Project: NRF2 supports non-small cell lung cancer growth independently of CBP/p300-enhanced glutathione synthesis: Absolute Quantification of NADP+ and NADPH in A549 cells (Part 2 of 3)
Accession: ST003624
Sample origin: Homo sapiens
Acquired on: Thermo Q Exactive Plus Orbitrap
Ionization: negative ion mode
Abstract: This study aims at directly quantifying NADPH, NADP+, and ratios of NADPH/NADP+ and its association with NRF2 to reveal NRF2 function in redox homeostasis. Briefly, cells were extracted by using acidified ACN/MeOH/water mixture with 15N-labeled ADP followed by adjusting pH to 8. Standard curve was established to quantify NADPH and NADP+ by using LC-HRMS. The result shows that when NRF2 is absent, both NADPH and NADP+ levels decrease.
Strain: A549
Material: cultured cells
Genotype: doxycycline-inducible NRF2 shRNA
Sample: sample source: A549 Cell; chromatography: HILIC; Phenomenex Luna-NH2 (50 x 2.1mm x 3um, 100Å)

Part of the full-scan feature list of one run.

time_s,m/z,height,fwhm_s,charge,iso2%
46,489.287,1.9e5,7,-,-
46,253.075,1.9e5,6,-,-
46,321.131,1.8e5,2,-,-
46,553.304,1.8e5,4,-,-
46,541.303,1.5e5,5,-,-
46,411.991,1.5e5,7,-,-
46,622.916,1.5e5,14,-,-
46,336.079,1.4e5,2,-,-
46,552.357,1.3e5,2,-,-
46,291.102,1.3e5,2,-,-
46,770.947,1.1e5,3,-,-
46,220.065,1.1e5,3,-,-
46,306.149,9.8e4,2,-,-
46,199.034,4.5e5,5,-,-
46,477.287,3.8e5,7,-,-
46,463.308,3.2e5,7,-,-
46,190.055,2.8e5,4,-,-
46,222.050,2.6e5,3,-,-
46,463.272,2.4e5,5,-,-
46,555.319,2.4e5,6,-,-
46,153.029,1.6e5,12,-,-
46,540.326,1.6e5,6,-,-
46,277.123,1.3e5,5,-,-
46,172.098,1.3e5,2,-,-
46,448.260,1.1e5,5,-,-
47,257.070,6.3e5,8,-,-
47,87.009,4.1e5,9,-,-
47,114.020,3.3e5,10,-,-
47,495.298,2.6e5,9,-,-
47,156.997,1.9e5,2,-,-
47,139.985,1.8e5,5,-,-
47,126.997,1.7e5,4,-,-
47,535.329,1.4e5,3,-,-
47,196.023,1.4e5,3,-,-
47,481.282,1.3e5,2,-,-
47,82.030,1.3e5,25,-,-
47,265.021,1.2e5,3,-,-
47,375.273,9.9e4,4,-,-
47,137.025,9.4e4,15,-,-
47,124.011,3.7e5,9,-,-
47,125.005,1.9e5,9,-,-
47,297.103,1.8e5,8,-,-
47,180.034,9.1e4,3,-,-
47,141.035,3.2e5,6,-,-
47,691.385,1.5e5,1,-,-
47,281.108,1.2e5,10,-,-
47,263.107,1.0e5,2,-,-
48,141.053,1.7e5,8,-,-
48,68.014,1.5e5,24,-,-
48,113.036,5.3e5,12,-,-
48,213.086,1.6e5,7,-,-
48,176.039,1.3e5,13,-,-
48,385.002,9.6e4,8,-,-
48,117.002,8.9e4,4,-,-
48,494.948,1.5e5,7,-,-
48,289.036,1.2e5,6,-,-
48,532.984,9.2e4,5,-,-
48,217.018,8.3e4,6,-,-
48,361.257,8.3e4,4,-,-
48,425.983,7.6e4,3,-,-
48,600.927,7.5e4,5,-,-
48,466.954,1.4e5,18,-,-
48,200.129,1.2e5,3,-,-
48,241.146,9.0e4,20,-,-
48,553.013,8.0e4,2,-,-
49,61.989,9.6e5,5,-,-
49,664.985,1.3e5,5,-,-
49,95.025,1.0e5,7,-,-
49,502.977,8.8e4,2,-,-
49,94.981,5.3e5,9,-,-
49,362.988,1.0e5,8,-,-
49,140.988,9.5e4,4,-,-
49,172.095,2.8e5,8,-,-
49,510.981,1.3e5,9,-,-
49,214.145,1.1e5,4,-,-
49,486.961,1.0e5,4,-,-
49,164.039,6.9e4,2,-,-
50,172.081,3.5e5,7,-,-
50,280.985,1.6e5,16,-,-
50,140.994,1.4e5,10,-,-
50,140.009,1.1e5,3,-,-
50,630.960,1.0e5,10,-,-
50,510.315,9.1e4,2,-,-
50,211.009,8.8e4,2,-,-
50,650.982,8.7e4,5,-,-
50,195.038,7.0e4,2,-,-
50,166.018,4.3e5,10,-,-
50,156.997,1.7e5,3,-,-
50,480.986,1.0e5,11,-,-
50,434.266,9.2e4,8,-,-
50,592.927,8.5e4,14,-,-
50,598.955,7.2e4,5,-,-
50,61.988,1.2e6,2,-,-
50,126.997,1.6e5,2,-,-
50,254.091,1.4e5,17,-,-
50,368.977,1.4e5,10,-,-
50,354.016,1.2e5,11,-,-
50,406.249,9.1e4,2,-,-
50,523.293,7.9e4,8,-,-
51,216.989,1.1e5,9,-,-
51,658.958,1.0e5,3,-,-
51,493.995,8.1e4,9,-,-
51,646.936,7.8e4,3,-,-
51,124.002,1.0e6,2,-,-
51,526.000,6.7e4,5,-,-
52,450.981,1.6e5,6,-,-
52,223.005,1.4e5,2,-,-
52,748.957,9.4e4,5,-,-
52,181.014,8.6e4,5,-,-
52,99.007,1.4e6,4,-,-
52,172.096,3.6e5,8,-,-
52,225.099,1.7e5,7,-,-
52,325.184,1.6e5,5,-,-
52,568.983,1.5e5,2,-,-
52,314.970,1.2e5,12,-,-
52,419.978,1.0e5,1,-,-
52,365.267,1.2e5,13,-,-
52,383.015,9.3e4,9,-,-
52,376.906,9.2e4,12,-,-
52,214.145,8.3e4,5,-,-
52,126.997,1.5e5,5,-,-
53,168.078,9.1e4,6,-,-
53,546.975,8.5e4,9,-,-
53,152.003,2.7e5,8,-,-
53,156.984,2.4e5,6,-,-
53,256.966,1.2e5,17,-,-
53,427.965,8.9e4,9,-,-
53,607.947,7.4e4,3,-,-
53,561.993,7.0e4,3,-,-
54,434.948,1.3e5,7,-,-
54,82.954,1.3e5,9,-,-
54,89.025,1.7e6,2,-,-
54,361.993,1.4e5,12,-,-
54,538.999,9.4e4,14,-,-
54,99.007,1.4e6,1,-,-
54,172.096,3.9e5,6,-,-
54,223.031,2.9e5,6,-,-
54,181.029,7.4e4,2,-,-
55,279.990,1.5e5,18,-,-
55,255.108,8.6e4,4,-,-
55,141.050,6.7e4,4,-,-
55,73.030,5.8e5,4,-,-
55,442.936,2.7e5,13,-,-
55,141.000,2.2e5,7,-,-
55,218.963,2.0e5,9,-,-
55,155.002,1.9e5,25,-,-
55,486.976,8.6e4,6,-,-
55,646.935,7.6e4,4,-,-
55,460.965,7.6e4,5,-,-
55,682.928,7.5e4,5,-,-
55,650.982,7.1e4,4,-,-
56,278.929,2.8e5,15,-,-
56,154.037,1.0e5,15,-,-
56,224.993,1.0e5,14,-,-
56,350.120,9.5e4,8,-,-
56,444.951,9.2e4,8,-,-
56,398.981,8.1e4,10,-,-
56,339.200,7.8e4,10,-,-
56,201.026,9.7e5,27,-,-
56,344.958,6.2e5,18,1,-
56,268.117,5.6e5,11,-,-
56,272.013,2.3e5,16,-,-
56,456.996,2.0e5,12,-,-
56,584.952,1.6e5,6,-,-
56,576.965,1.1e5,8,-,-
56,144.974,9.9e4,5,-,-
56,142.015,8.6e4,4,-,-
56,428.919,7.7e4,5,-,-
56,226.135,3.6e5,19,-,-
56,141.002,2.2e5,4,-,-
56,494.962,1.4e5,8,-,-
56,392.938,1.1e5,5,-,-
56,337.237,9.8e4,15,-,-
56,211.009,7.2e4,2,-,-
56,99.007,1.4e6,2,-,-
56,254.968,6.3e5,17,-,-
56,376.964,4.5e5,21,-,-
56,301.011,1.4e5,17,-,-
56,412.958,1.3e5,7,-,-
56,352.945,1.3e5,6,-,-
56,217.017,1.0e5,2,-,-
56,501.981,8.2e4,4,-,-
56,254.101,7.5e4,12,-,-
56,211.059,7.1e4,5,-,-
56,236.185,7.1e4,8,-,-
57,208.096,5.6e5,12,-,-
57,540.913,1.2e5,11,-,-
57,474.941,1.2e5,7,-,-
57,564.932,1.1e5,13,-,-
57,369.990,8.9e4,9,-,-
57,214.145,8.4e4,3,-,-
57,172.081,4.5e5,10,-,-
57,216.994,2.7e5,23,-,-
57,228.151,1.7e5,16,-,-
57,284.091,1.2e5,9,-,-
57,224.120,1.1e5,9,-,-
57,510.923,9.1e4,10,-,-
57,181.029,7.3e4,2,-,-
57,195.051,7.2e4,9,-,-
57,96.960,7.0e4,4,-,-
57,269.185,6.8e4,2,-,-
57,360.933,3.4e5,13,-,-
57,126.997,1.3e5,7,-,-
57,140.972,1.2e5,5,-,-
57,75.009,7.8e4,3,-,-
58,235.182,4.8e5,19,-,-
58,294.961,4.5e5,18,-,-
58,217.014,2.7e5,22,-,-
58,311.169,1.6e5,16,-,-
58,199.170,1.2e5,15,-,-
58,362.931,8.3e4,7,-,-
58,141.071,7.6e4,7,-,-
58,314.980,1.1e6,25,-,-
58,177.023,1.5e5,10,-,-
58,274.060,8.4e4,4,-,-
58,158.971,8.1e4,4,-,-
58,121.030,2.6e5,21,-,-
58,146.966,2.5e5,3,-,-
58,235.084,2.2e5,5,-,-
58,143.991,1.7e5,7,-,-
58,140.993,1.0e5,5,-,-
58,287.987,9.8e4,11,-,-
58,219.999,7.0e4,3,-,-
59,502.948,1.1e5,13,-,-
59,196.033,1.1e5,7,-,-
59,142.026,9.8e4,1,-,-
59,216.989,9.7e4,6,-,-
59,346.917,8.5e4,10,-,-
59,485.313,8.3e4,2,-,-
59,129.031,7.1e4,3,-,-
59,156.998,2.4e5,8,-,-
59,384.951,1.6e5,9,-,-
59,184.088,1.1e5,16,-,-
59,127.006,1.0e5,2,-,-
59,255.972,7.2e4,6,-,-
59,567.319,7.2e4,3,-,-
59,290.099,6.9e4,8,-,-
59,117.056,2.3e5,17,-,-
59,518.979,8.9e4,13,-,-
59,178.985,7.5e4,8,-,-
59,272.089,7.3e4,2,-,-
60,135.971,8.4e5,13,-,-
60,174.060,1.1e5,6,-,-
60,551.324,8.2e4,3,-,-
60,236.166,7.4e4,11,-,-
60,262.955,8.2e5,18,-,-
60,172.082,4.9e5,9,-,-
60,76.970,3.3e5,19,-,-
60,421.002,2.5e5,11,-,-
60,541.339,2.4e5,3,1,-
60,553.339,2.1e5,3,-,-
60,527.324,1.9e5,4,-,-
60,254.961,1.8e5,15,-,-
60,214.145,1.7e5,5,-,-
60,569.334,1.5e5,4,-,-
60,253.021,1.4e5,3,-,-
60,227.202,1.2e5,12,-,-
60,211.065,1.1e5,3,-,-
60,330.943,1.1e5,13,-,-
60,555.318,1.0e5,6,-,-
60,525.344,9.9e4,3,-,-
60,300.107,9.5e4,8,-,-
60,170.119,9.2e4,7,-,-
60,362.948,8.7e4,15,-,-
60,285.047,8.3e4,3,-,-
60,156.952,7.0e4,6,-,-
60,255.233,1.2e6,18,1,-
60,172.098,3.6e5,7,-,-
60,301.167,1.8e5,12,-,-
60,277.036,1.3e5,7,-,-
60,202.027,1.3e5,10,-,-
60,458.909,1.1e5,8,-,-
60,567.355,1.0e5,4,-,-
60,138.988,1.0e5,9,-,-
60,316.978,9.9e4,9,-,-
60,157.054,8.8e4,17,-,-
60,270.935,8.6e4,9,-,-
60,264.953,8.5e4,10,-,-
60,565.340,7.5e4,2,-,-
60,265.075,7.1e4,3,-,-
60,510.297,6.9e4,3,-,-
60,232.979,7.0e5,5,-,-
60,301.096,5.2e5,4,1,-
60,126.906,3.2e5,8,-,-
60,158.995,2.8e5,7,-,-
60,583.350,1.2e5,2,-,-
60,318.922,1.2e5,4,-,-
60,174.089,1.0e5,20,-,-
60,475.308,1.0e5,4,-,-
60,293.176,8.1e4,10,-,-
60,269.120,7.1e4,9,-,-
60,291.102,6.9e4,3,-,-
61,283.264,1.2e6,16,1,-
61,357.240,1.2e6,4,1,-
61,116.973,8.5e5,2,-,-
61,196.984,5.7e5,15,-,-
61,155.947,5.1e5,7,-,-
61,136.937,4.3e5,6,-,-
61,156.945,3.9e5,6,-,-
61,374.992,3.1e5,15,-,-
61,315.112,2.0e5,4,-,-
61,436.976,1.8e5,11,-,-
61,131.062,1.5e5,14,-,-
61,142.124,1.5e5,7,-,-
61,175.996,1.4e5,23,-,-
61,168.103,1.4e5,4,-,-
61,169.012,1.4e5,11,-,-
61,482.928,1.4e5,11,-,-
61,293.002,1.1e5,7,-,-
61,158.072,8.9e4,14,-,-
61,400.925,8.7e4,10,-,-
61,242.166,8.1e4,16,-,-
61,418.996,7.7e4,5,-,-
61,183.014,7.4e4,6,-,-
61,524.313,7.1e4,3,-,-
61,296.959,7.0e4,4,-,-
61,125.098,7.9e5,6,-,-
61,130.051,7.2e5,12,-,-
61,173.958,3.2e5,5,-,-
61,264.971,3.1e5,13,-,-
61,338.999,2.6e5,7,-,-
61,286.974,2.4e5,7,-,-
61,156.985,2.4e5,4,-,-
61,176.929,1.6e5,12,-,-
61,315.983,1.1e5,17,-,-
61,343.224,9.6e4,7,-,-
61,321.017,8.0e4,8,-,-
61,136.992,7.8e4,2,-,-
61,90.972,7.1e4,8,-,-
61,114.020,7.1e4,2,-,-
61,599.345,6.9e4,3,-,-
61,96.977,4.8e5,4,-,-
61,249.977,8.3e4,13,-,-
61,557.334,8.0e4,3,-,-
62,99.007,1.7e6,5,-,-
62,94.981,6.9e5,17,-,-
62,262.990,4.1e5,4,-,-
62,220.945,3.5e5,7,-,-
62,221.002,2.3e5,6,-,-
62,302.948,2.2e5,6,-,-
62,156.985,2.0e5,5,-,-
62,318.979,1.7e5,5,-,-
62,303.006,1.7e5,4,-,-
62,105.046,1.6e5,18,-,-
62,143.024,1.5e5,4,-,-
62,233.979,1.1e5,6,-,-
62,201.117,1.0e5,7,-,-
62,148.991,9.7e4,4,-,-
62,376.985,7.1e4,2,-,-
62,268.182,2.6e5,19,-,-
62,256.996,1.8e5,7,-,-
62,248.940,1.6e5,5,-,-
62,276.145,1.4e5,4,-,-
62,250.992,1.1e5,6,-,-
62,78.966,1.1e5,4,-,-
62,292.042,1.0e5,6,-,-
62,232.966,1.0e5,16,-,-
62,235.018,9.2e4,6,-,-
62,227.139,6.9e4,16,-,-
62,204.971,3.1e5,6,-,-
62,213.056,2.3e5,7,-,-
62,198.104,2.1e5,20,-,-
63,174.002,4.3e5,7,-,-
63,236.976,1.4e5,5,-,-
63,354.973,1.3e5,7,-,-
63,236.919,1.2e5,9,-,-
63,199.988,7.2e4,11,-,-
63,351.008,6.8e4,5,-,-
63,87.009,6.4e5,10,-,-
63,162.961,7.9e4,4,-,-
63,298.127,7.7e4,4,-,-
63,99.007,1.5e6,4,-,-
63,141.012,1.4e6,5,-,-
63,141.012,1.0e6,3,-,-
63,92.928,7.5e5,2,-,-
63,113.022,2.2e5,5,-,-
63,126.997,1.4e5,3,-,-
63,226.994,9.2e4,3,-,-
63,290.986,8.2e4,5,-,-
63,144.067,7.0e4,4,-,-
64,99.007,1.4e6,1,-,-
64,201.038,9.1e5,4,-,-
64,157.060,7.5e5,25,-,-
64,172.081,5.1e5,9,-,-
64,129.017,4.6e5,5,-,-
64,172.082,4.5e5,5,-,-
64,210.039,4.2e5,6,-,-
64,183.993,2.4e5,8,-,-
64,411.020,1.2e5,3,-,-
64,335.034,1.2e5,6,-,-
64,143.979,8.6e4,8,-,-
64,296.988,7.7e4,2,-,-
64,374.969,7.3e4,3,-,-
64,330.956,7.3e4,7,-,-
64,288.990,6.9e4,3,-,-
64,186.104,1.5e6,25,-,-
64,187.002,9.3e5,5,1,11
64,112.986,7.8e5,2,-,-
64,174.095,3.5e5,24,-,-
64,269.005,1.9e5,5,-,-
